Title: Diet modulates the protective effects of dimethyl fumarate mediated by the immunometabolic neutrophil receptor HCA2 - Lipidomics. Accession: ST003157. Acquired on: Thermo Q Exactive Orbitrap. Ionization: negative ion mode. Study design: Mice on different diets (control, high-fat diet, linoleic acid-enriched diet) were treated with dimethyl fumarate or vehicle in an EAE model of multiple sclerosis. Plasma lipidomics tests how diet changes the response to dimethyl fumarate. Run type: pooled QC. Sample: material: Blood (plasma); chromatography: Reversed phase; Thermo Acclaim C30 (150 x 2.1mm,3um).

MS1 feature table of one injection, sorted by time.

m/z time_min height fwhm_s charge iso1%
809.553 10.27 1.4e5 18 - -
2609.724 10.27 1.3e5 24 - -
1744.170 10.27 1.1e5 24 - -
2479.725 10.27 1.0e5 18 1 100
878.504 10.33 8.3e5 14 - -
1756.169 10.33 5.4e5 13 - -
868.564 10.33 5.4e5 14 1 58
922.619 10.33 3.7e5 14 1 68
895.579 10.33 3.5e5 13 - -
2445.736 10.33 3.1e5 13 1 134
2515.725 10.33 2.9e5 17 1 75
1679.173 10.33 2.3e5 24 - -
1784.178 10.33 2.1e5 15 - -
2396.723 10.33 2.0e5 36 - -
1697.150 10.33 1.7e5 13 - -
2557.723 10.33 1.2e5 21 - -
864.612 10.38 8.0e5 18 1 48
1609.195 10.38 7.8e5 21 1 105
728.560 10.38 7.0e5 18 1 69
1721.156 10.38 5.2e5 17 - -
1562.133 10.38 5.0e5 21 1 78
955.554 10.38 4.2e5 18 - -
877.646 10.38 4.1e5 14 - -
1677.184 10.38 3.5e5 17 - -
1746.163 10.38 3.5e5 14 1 67
2513.721 10.38 3.2e5 21 - -
1789.139 10.38 2.4e5 44 - -
2489.723 10.38 1.3e5 21 - -
2492.723 10.38 1.2e5 17 - -
1512.119 10.43 7.4e5 18 - -
1606.123 10.43 6.9e5 15 1 112
801.614 10.43 6.5e5 14 - -
836.582 10.43 6.4e5 14 - -
1775.146 10.43 4.2e5 25 - -
792.577 10.43 4.0e5 14 - -
1656.142 10.43 3.4e5 31 - -
2465.722 10.43 2.5e5 29 1 153
1008.542 10.43 2.5e5 22 - -
2471.749 10.43 2.4e5 14 1 130
2347.724 10.43 2.1e5 18 1 135
1558.112 10.43 2.1e5 27 - -
2439.707 10.43 2.1e5 21 - -
2533.704 10.43 1.5e5 21 - -
2433.712 10.43 1.3e5 37 - -
1535.175 10.50 8.5e5 15 1 91
1647.145 10.50 6.8e5 18 1 105
2366.695 10.50 4.9e5 22 - -
1548.156 10.50 3.8e5 15 - -
1574.169 10.50 3.2e5 15 - -
2345.697 10.50 3.1e5 18 - -
1603.163 10.50 2.9e5 21 - -
1599.172 10.50 1.9e5 42 - -
1577.149 10.50 1.9e5 28 - -
1578.164 10.56 7.4e5 16 1 104
796.546 10.56 6.4e5 18 - -
728.524 10.56 5.6e5 12 - -
886.580 10.56 5.0e5 14 - -
2459.692 10.56 4.7e5 16 1 175
1554.123 10.56 4.1e5 14 1 90
281.248 10.56 3.9e5 14 - -
2462.707 10.56 3.4e5 33 - -
391.291 10.56 1.8e5 12 - -
2406.710 10.56 1.6e5 16 1 172
750.544 10.63 6.7e5 14 - -
767.544 10.63 4.0e5 18 - -
821.564 10.63 3.6e5 14 - -
1052.753 10.63 1.2e5 14 - -
2432.722 10.63 1.1e5 18 - -
740.524 10.69 4.9e5 18 1 51
1726.141 10.69 4.4e5 10 1 91
2486.707 10.69 4.1e5 18 - -
874.616 10.69 3.4e5 14 - -
812.542 10.69 1.5e5 22 - -
2443.733 10.73 7.4e5 10 - -
2441.721 10.73 6.1e5 28 - -
1750.143 10.73 5.5e5 17 1 75
808.550 10.73 4.9e5 17 1 48
2467.734 10.73 4.6e5 26 1 178
1628.180 10.73 2.5e5 25 1 97
871.577 10.79 7.8e5 20 - -
2493.746 10.79 7.7e5 26 - -
795.516 10.79 6.0e5 17 1 53
1610.135 10.79 5.5e5 14 1 115
2499.773 10.79 3.8e5 14 1 117
1600.135 10.79 3.8e5 11 1 138
1102.771 10.79 1.7e5 14 - -
272.313 10.79 8.9e4 17 - -
1678.201 10.86 8.0e5 14 1 93
2518.753 10.86 6.1e5 17 1 94
936.597 10.86 5.1e5 17 1 63
1657.161 10.86 2.2e5 14 - -
984.553 10.86 2.1e5 17 - -
741.589 10.86 1.6e5 14 - -
2463.750 10.86 1.3e5 16 - -
2609.737 10.91 4.8e5 13 - -
700.526 10.91 2.4e5 31 - -
1153.587 10.91 2.2e5 14 - -
2586.739 10.91 2.1e5 17 - -
912.551 10.91 1.9e5 17 - -
949.597 10.91 1.3e5 17 - -
